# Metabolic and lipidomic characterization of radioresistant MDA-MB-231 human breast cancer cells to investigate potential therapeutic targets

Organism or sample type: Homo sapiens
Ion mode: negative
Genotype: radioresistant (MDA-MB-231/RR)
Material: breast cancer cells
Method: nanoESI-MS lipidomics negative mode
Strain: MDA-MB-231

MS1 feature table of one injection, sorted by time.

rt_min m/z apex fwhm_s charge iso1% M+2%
0.39 721.5 3.4e3 4 - - -
0.39 643.2 2.7e3 2 - - -
0.39 533.1 2.5e3 13 - - -
0.39 1046.8 2.0e3 2 - - -
0.39 1057.4 1.8e3 1 - - -
0.39 1028.9 1.7e3 1 - - -
0.39 1083.9 1.4e3 1 - - -
0.39 1064.2 3.6e3 13 - - -
0.39 1040.2 3.4e3 18 - - -
0.39 1065.7 3.2e3 9 - - -
0.39 604.9 2.8e3 11 - - -
0.39 744.6 2.4e3 7 - - -
0.39 1014.5 2.1e3 3 - - -
0.39 1070.5 1.6e3 1 - - -
0.39 733.6 1.6e3 1 - - -
0.39 775.8 3.9e3 1 - - -
0.39 883.6 3.9e3 1 - - -
0.39 632.2 3.9e3 8 - - -
0.39 589.2 3.4e3 5 - - -
0.39 766.5 3.1e3 4 - - -
0.39 866.4 2.4e3 2 - - -
0.39 846.4 2.4e3 3 - - -
0.39 913.6 2.3e3 3 - - -
0.39 821.6 2.2e3 4 - - -
0.39 783.1 2.1e3 1 - - -
0.39 1056.1 2.0e3 1 - - -
0.39 1045.9 1.9e3 4 - - -
0.39 507.3 1.8e3 3 - - -
0.39 653.8 1.7e3 3 - - -
0.39 1078.4 1.6e3 1 - - -
0.39 551.2 3.8e3 3 - - -
0.39 767.5 3.1e3 11 - - -
0.39 831.8 3.1e3 13 - - -
0.39 816.4 3.0e3 4 1 81 -
0.39 633.7 2.6e3 4 - - -
0.39 1012.9 2.3e3 1 - - -
0.39 815.2 2.0e3 2 - - -
0.39 625.4 2.0e3 1 - - -
0.39 1043.4 1.9e3 1 - - -
0.39 1047.9 1.6e3 1 - - -
0.39 655.9 1.5e3 1 - - -
0.39 531.2 1.4e3 1 - - -
0.39 649.8 1.4e3 2 - - -
0.40 588.4 3.9e3 4 - - -
0.40 551.7 3.1e3 1 - - -
0.40 751.5 2.6e3 4 - - -
0.40 791.3 2.5e3 6 - - -
0.40 605.5 2.4e3 5 - - -
0.40 865.5 2.3e3 2 - - -
0.40 1056.4 2.0e3 2 - - -
0.40 862.7 2.0e3 4 - - -
0.40 1089.7 1.9e3 5 - - -
0.40 1055.5 1.8e3 2 - - -
0.40 875.4 1.7e3 2 - - -
0.40 841.4 1.7e3 1 - - -
0.40 771.6 1.5e3 1 - - -
0.40 722.5 2.9e3 6 - - -
0.40 601.2 2.6e3 7 - - -
0.40 1062.1 2.3e3 1 - - -
0.40 888.8 2.3e3 1 - - -
0.40 1085.4 2.2e3 5 - - -
0.40 1010.6 2.1e3 1 - - -
0.40 837.6 2.0e3 6 - - -
0.40 604.8 1.9e3 1 - - -
0.40 829.6 1.8e3 1 - - -
0.40 600.0 3.8e3 10 - - -
0.40 597.1 3.8e3 8 - - -
0.40 640.1 3.3e3 8 - - -
0.40 750.8 3.2e3 1 - - -
0.40 581.3 3.1e3 13 - - -
0.40 589.4 2.6e3 1 - - -
0.40 548.5 2.2e3 1 - - -
0.40 1058.2 2.2e3 3 - - -
0.40 575.2 2.1e3 3 - - -
0.40 570.2 2.1e3 5 - - -
0.40 1012.3 2.0e3 2 - - -
0.40 655.9 2.0e3 3 - - -
0.40 732.5 1.9e3 1 - - -
0.40 572.9 1.8e3 2 - - -
0.40 842.7 1.6e3 2 - - -
0.40 837.7 1.3e3 1 - - -
0.40 556.6 3.6e3 6 - - -
0.40 593.1 3.5e3 11 - - -
0.40 639.1 3.2e3 3 - - -
0.40 1064.3 3.0e3 9 - - -
0.40 1059.2 2.8e3 8 - - -
0.40 804.5 2.8e3 7 - - -
0.40 1087.1 2.3e3 1 - - -
0.40 1013.8 2.2e3 2 - - -
0.40 623.1 2.2e3 8 - - -
0.40 911.6 2.1e3 3 - - -
0.40 874.9 1.7e3 1 - - -
0.40 645.2 1.6e3 1 - - -
0.40 627.7 1.6e3 1 - - -
0.40 1094.6 1.6e3 3 - - -
0.40 579.1 4.0e3 12 - - -
0.40 552.1 3.6e3 9 - - -
0.40 832.2 2.8e3 8 - - -
0.40 745.6 2.4e3 3 - - -
0.40 656.3 2.2e3 6 - - -
0.40 1028.5 2.0e3 5 - - -
0.40 909.5 2.0e3 4 - - -
0.40 708.6 1.9e3 1 - - -
0.40 554.1 1.9e3 1 - - -
0.40 1057.2 1.9e3 4 - - -
0.40 840.5 1.8e3 1 - - -
0.40 1030.0 1.8e3 1 - - -
0.40 694.6 1.7e3 1 - - -
0.40 871.6 1.7e3 3 - - -
0.40 821.4 1.7e3 2 - - -
0.40 573.4 1.5e3 1 - - -
0.41 773.5 3.0e3 2 - - -
0.41 1042.4 2.5e3 7 - - -
0.41 1088.3 2.5e3 5 1 99 -
0.41 1090.8 2.3e3 2 - - -
0.41 1031.0 2.3e3 4 1 77 -
0.41 778.7 2.2e3 5 - - -
0.41 1035.3 2.1e3 1 - - -
0.41 782.2 1.9e3 2 - - -
0.41 1054.1 1.9e3 1 - - -
0.41 601.7 1.7e3 2 - - -
0.41 1098.6 1.6e3 1 - - -
0.41 636.6 1.4e3 1 - - -
0.41 1027.8 1.3e3 1 - - -
0.41 621.5 1.3e3 2 - - -
0.41 631.6 3.3e3 2 - - -
0.41 540.1 3.3e3 3 - - -
0.41 1062.5 2.8e3 16 - - -
0.41 604.9 2.7e3 3 - - -
0.41 1045.3 2.4e3 3 - - -
0.41 525.1 2.0e3 1 - - -
0.41 781.4 1.8e3 5 - - -
0.41 986.5 1.6e3 1 - - -
0.41 1093.5 1.5e3 1 - - -
0.41 1027.2 1.5e3 1 - - -
0.41 597.9 3.4e3 5 - - -
0.41 580.9 3.0e3 4 - - -
0.41 722.5 2.9e3 4 - - -
0.41 764.5 2.7e3 11 - - -
0.41 812.2 2.2e3 4 - - -
0.41 554.6 2.1e3 4 - - -
0.41 506.9 2.0e3 3 - - -
0.41 1029.7 1.8e3 1 - - -
0.41 890.5 1.6e3 2 - - -
0.41 1072.2 1.5e3 1 - - -
0.41 511.4 3.2e3 2 - - -
0.41 838.4 3.2e3 7 - - -
0.41 642.1 2.8e3 7 - - -
0.41 811.6 2.7e3 11 - - -
0.41 836.2 2.7e3 3 - - -
0.41 1036.1 2.5e3 2 - - -
0.41 484.3 2.2e3 11 - - -
0.41 636.0 2.2e3 10 - - -
0.41 1030.3 2.1e3 1 - - -
0.41 911.6 2.0e3 3 - - -
0.41 1057.7 1.9e3 1 - - -
0.41 657.9 1.8e3 1 - - -
0.42 577.4 3.5e3 3 - - -
0.42 775.7 3.1e3 1 - - -
0.42 624.0 2.8e3 3 - - -
0.42 644.0 2.6e3 2 - - -
0.42 553.2 2.2e3 6 - - -
0.42 622.8 2.1e3 2 - - -
0.42 846.3 1.9e3 1 - - -
0.42 604.1 1.8e3 2 - - -
0.42 641.1 3.0e3 6 - - -
0.42 776.5 3.0e3 4 - - -
0.42 1069.7 2.7e3 3 1 89 -
0.42 637.9 2.6e3 9 - - -
0.42 771.7 2.0e3 2 - - -
0.42 867.5 1.9e3 3 - - -
0.42 508.2 1.7e3 2 - - -
0.42 1073.1 1.7e3 1 - - -
0.42 876.0 1.5e3 1 - - -
0.42 810.7 3.2e3 3 - - -
0.42 887.2 2.6e3 2 - - -
0.42 1087.4 2.4e3 1 - - -
0.42 1036.5 2.4e3 1 - - -
0.42 1038.2 2.4e3 12 - - -
0.42 1092.6 2.3e3 6 - - -
0.42 1084.8 2.1e3 4 - - -
0.42 645.9 2.0e3 2 - - -
0.42 1052.5 2.0e3 2 - - -
0.42 1036.8 1.9e3 2 - - -
0.42 1084.1 1.6e3 2 - - -
0.42 1071.2 1.5e3 1 - - -
0.42 630.5 3.9e3 14 - - -
0.42 629.8 2.9e3 4 - - -
0.42 558.0 2.8e3 1 - - -
0.42 742.5 2.7e3 2 - - -
0.42 1093.8 2.6e3 1 - - -
0.42 1013.5 2.3e3 4 - - -
0.42 861.3 2.2e3 1 - - -
0.42 636.8 2.1e3 1 - - -
0.42 1057.7 2.0e3 1 1 87 -
0.42 868.5 2.0e3 5 - - -
0.42 548.3 2.0e3 1 - - -
0.42 802.5 1.7e3 3 - - -
0.42 717.5 1.5e3 1 - - -
0.42 794.5 1.3e3 1 - - -
